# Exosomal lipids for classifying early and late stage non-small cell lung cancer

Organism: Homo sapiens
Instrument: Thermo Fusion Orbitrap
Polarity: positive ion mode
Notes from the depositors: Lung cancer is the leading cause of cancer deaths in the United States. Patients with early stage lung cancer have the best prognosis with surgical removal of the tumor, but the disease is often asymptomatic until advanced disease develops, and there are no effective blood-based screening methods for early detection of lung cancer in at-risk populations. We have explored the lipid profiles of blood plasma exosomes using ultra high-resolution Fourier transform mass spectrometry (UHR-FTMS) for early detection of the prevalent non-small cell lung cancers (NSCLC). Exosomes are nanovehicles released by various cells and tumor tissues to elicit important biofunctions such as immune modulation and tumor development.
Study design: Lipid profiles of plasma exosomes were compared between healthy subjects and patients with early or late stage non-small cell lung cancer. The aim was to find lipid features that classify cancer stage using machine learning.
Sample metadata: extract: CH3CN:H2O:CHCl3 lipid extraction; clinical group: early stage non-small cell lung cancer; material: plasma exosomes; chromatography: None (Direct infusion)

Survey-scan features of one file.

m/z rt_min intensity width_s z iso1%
634.453 0.79 3.8e6 27 1 36
590.426 0.79 3.6e6 27 1 32
678.479 0.79 3.5e6 27 1 37
546.400 0.79 3.1e6 27 1 30
502.374 0.79 2.3e6 27 1 28
458.348 0.79 1.5e6 27 1 27
427.378 0.79 1.5e6 22 - -
444.405 0.79 1.4e6 22 1 27
432.238 0.79 9.2e5 65 - -
449.360 0.79 7.7e5 27 1 22
315.253 0.79 6.6e5 65 - -
414.321 0.79 5.6e5 22 1 26
876.801 0.79 4.3e5 17 - -
419.316 0.79 3.9e5 27 1 27
391.284 0.79 3.2e5 27 - -
244.191 0.79 2.9e5 194 - -
414.296 0.79 2.6e5 27 2 57
813.684 0.79 2.6e5 194 - -
692.494 0.79 2.5e5 27 1 34
604.442 0.79 2.3e5 33 1 29
736.521 0.79 2.1e5 27 - -
574.395 0.79 2.1e5 27 - -
682.547 0.79 2.0e5 27 - -
436.810 0.79 1.9e5 27 - -
560.416 0.79 1.9e5 33 - -
530.369 0.79 1.9e5 22 - -
638.520 0.79 1.9e5 27 - -
643.622 0.79 1.9e5 194 - -
486.343 0.79 1.9e5 22 - -
565.567 0.79 1.9e5 60 1 46
807.573 0.79 1.9e5 194 - -
683.283 0.79 1.8e5 33 - -
618.421 0.79 1.8e5 27 - -
600.468 0.79 1.8e5 33 - -
980.278 0.79 1.8e5 27 1 52
537.535 0.79 1.8e5 44 1 36
556.442 0.79 1.7e5 38 - -
662.448 0.79 1.7e5 27 - -
516.390 0.79 1.7e5 27 - -
724.512 0.79 1.7e5 33 - -
768.538 0.79 1.7e5 27 - -
726.573 0.79 1.7e5 27 - -
770.599 0.79 1.6e5 27 - -
540.447 0.79 1.6e5 44 - -
516.353 0.79 1.6e5 22 - -
706.474 0.79 1.6e5 27 - -
1054.297 0.79 1.6e5 27 1 68
732.374 0.79 1.6e5 27 - -
665.272 0.79 1.6e5 33 - -
679.438 0.79 1.6e5 27 - -
348.181 0.79 1.6e5 22 - -
468.390 0.79 1.5e5 38 - -
604.406 0.79 1.5e5 27 - -
648.432 0.79 1.5e5 27 - -
418.222 0.79 1.5e5 27 - -
512.416 0.79 1.5e5 38 - -
447.347 0.79 1.5e5 33 - -
906.259 0.79 1.5e5 22 - -
594.494 0.79 1.4e5 27 - -
441.298 0.79 1.3e5 33 - -
547.359 0.79 1.3e5 27 - -
472.363 0.79 1.3e5 38 - -
173.449 0.79 1.3e5 39 - -
764.574 0.79 1.2e5 38 - -
560.379 0.79 1.2e5 27 - -
750.500 0.79 1.2e5 27 - -
736.484 0.79 1.2e5 27 - -
723.464 0.79 1.2e5 33 - -
635.411 0.79 1.2e5 27 - -
442.316 0.79 1.2e5 22 - -
591.385 0.79 1.2e5 22 - -
814.625 0.79 1.1e5 33 - -
692.458 0.79 1.1e5 33 - -
1128.316 0.79 1.1e5 27 1 84
756.554 0.79 1.1e5 194 - -
767.490 0.79 1.1e5 22 - -
392.283 0.79 1.0e5 27 - -
413.266 0.79 1.0e5 49 - -
441.321 0.79 1.0e5 27 - -
472.327 0.79 9.8e4 27 - -
1202.335 0.79 8.7e4 33 1 110
714.364 0.79 8.2e4 27 - -
593.598 0.79 7.5e4 27 - -
698.255 0.79 6.7e4 44 - -
326.378 0.88 1.1e7 60 - -
360.324 0.88 1.0e6 188 1 23
647.459 0.88 9.8e5 87 1 23
353.136 0.88 8.8e5 33 1 20
754.617 0.88 8.2e5 194 - -
810.601 0.88 7.9e5 49 - -
648.462 0.88 4.8e5 87 1 16
685.624 0.88 4.1e5 194 - -
812.616 0.88 3.2e5 194 - -
371.146 0.88 3.2e5 33 - -
520.340 0.88 1.8e5 194 - -
640.603 0.88 1.8e5 194 - -
788.608 0.88 1.6e5 194 - -
732.554 0.88 1.6e5 108 - -
789.620 0.88 1.6e5 194 - -
809.589 0.88 1.5e5 194 - -
337.235 0.88 1.5e5 65 - -
734.570 0.88 1.4e5 194 1 62
672.526 0.88 1.4e5 103 - -
898.786 0.88 1.3e5 97 - -
644.494 0.88 1.3e5 44 - -
652.418 0.88 1.3e5 38 - -
702.536 0.88 1.2e5 194 - -
801.553 0.88 1.1e5 135 - -
688.521 0.88 1.0e5 44 - -
758.222 0.88 1.0e5 189 - -
643.417 0.88 9.1e4 194 - -
446.120 0.88 8.9e4 188 - -
812.608 0.88 8.1e4 135 - -
1195.821 0.88 8.1e4 189 - -
732.547 0.97 6.7e4 71 - -
687.442 1.06 7.7e4 172 - -
685.415 1.15 5.8e4 70 - -
548.504 1.24 1.2e5 167 - -
687.548 1.42 3.7e4 27 - -
249.185 1.51 6.0e4 27 - -
275.162 1.51 4.3e4 70 - -
445.120 1.69 2.9e5 188 - -
173.449 1.69 2.0e5 38 - -
220.182 1.69 5.9e4 43 - -
326.378 1.78 8.0e6 22 - -
536.165 1.87 2.3e5 194 - -
420.885 1.87 1.5e5 167 - -
695.574 1.87 1.2e5 183 - -
438.197 1.87 9.2e4 183 - -
410.856 1.87 6.6e4 129 - -
480.841 1.87 5.5e4 97 - -
429.089 1.87 4.9e4 65 - -
751.620 1.87 4.7e4 70 - -
802.556 1.87 4.6e4 59 - -
877.726 1.87 4.5e4 118 - -
634.876 1.96 1.3e5 129 - -
352.898 1.96 9.9e4 167 - -
373.098 1.96 9.8e4 188 - -
235.206 1.96 8.9e4 183 - -
270.978 1.96 8.4e4 151 - -
880.745 1.96 7.8e4 172 - -
701.410 1.96 7.1e4 124 - -
1001.791 1.96 6.5e4 32 - -
796.621 1.96 5.8e4 65 - -
683.609 1.96 5.7e4 113 - -
199.169 1.96 5.4e4 43 - -
985.882 1.96 4.8e4 54 - -
356.069 1.96 4.7e4 54 - -
656.619 1.96 4.6e4 54 - -
424.282 1.96 4.6e4 43 - -
769.594 1.96 4.1e4 97 - -
896.770 1.96 4.0e4 59 - -
702.864 2.05 1.0e5 162 - -
682.806 2.05 6.9e4 162 - -
626.844 2.05 4.7e4 32 - -
572.845 2.05 4.4e4 22 - -
556.860 2.14 1.6e5 172 - -
488.872 2.14 1.6e5 183 - -
294.939 2.14 8.9e4 162 - -
437.186 2.23 5.8e4 118 - -
253.180 2.41 7.1e4 145 - -
724.604 2.41 5.3e4 48 - -
240.152 2.41 4.3e4 38 - -
818.620 2.50 5.3e4 102 - -
666.434 2.50 4.9e4 43 - -
422.882 2.50 4.3e4 59 - -
878.817 2.50 4.2e4 48 - -
546.831 2.59 8.1e4 172 - -
202.078 2.68 3.7e6 206 - -
463.150 2.68 5.8e4 124 - -
296.295 2.68 5.6e4 59 - -
452.385 2.68 5.0e4 113 - -
649.384 2.95 4.8e4 32 - -
478.844 3.04 7.9e4 172 - -
504.858 3.04 4.7e4 81 - -
674.672 3.13 5.6e4 97 - -
548.828 3.13 5.5e4 135 - -
427.251 3.22 9.1e4 156 - -
647.574 3.22 8.1e4 172 - -
294.206 3.22 7.0e4 145 - -
680.480 3.31 5.7e6 194 - -
338.342 3.31 4.7e6 194 1 26
758.569 3.31 3.5e6 194 1 44
272.295 3.31 2.5e6 92 1 15
701.619 3.31 2.4e6 194 1 46
666.618 3.31 2.1e6 194 1 49
753.613 3.31 2.1e6 194 - -
760.585 3.31 2.0e6 194 1 45
786.601 3.31 1.9e6 194 1 47
782.570 3.31 1.4e6 194 1 46
784.585 3.31 1.3e6 194 1 43
202.180 3.31 1.1e6 129 - -
675.678 3.31 1.1e6 194 - -
221.154 3.31 1.0e6 65 - -
245.267 3.31 9.9e5 86 - -
300.199 3.31 9.0e5 129 1 14
668.634 3.31 8.4e5 194 1 44
810.601 3.31 8.0e5 145 1 55
289.293 3.31 7.5e5 92 - -
685.436 3.31 7.1e5 188 1 48
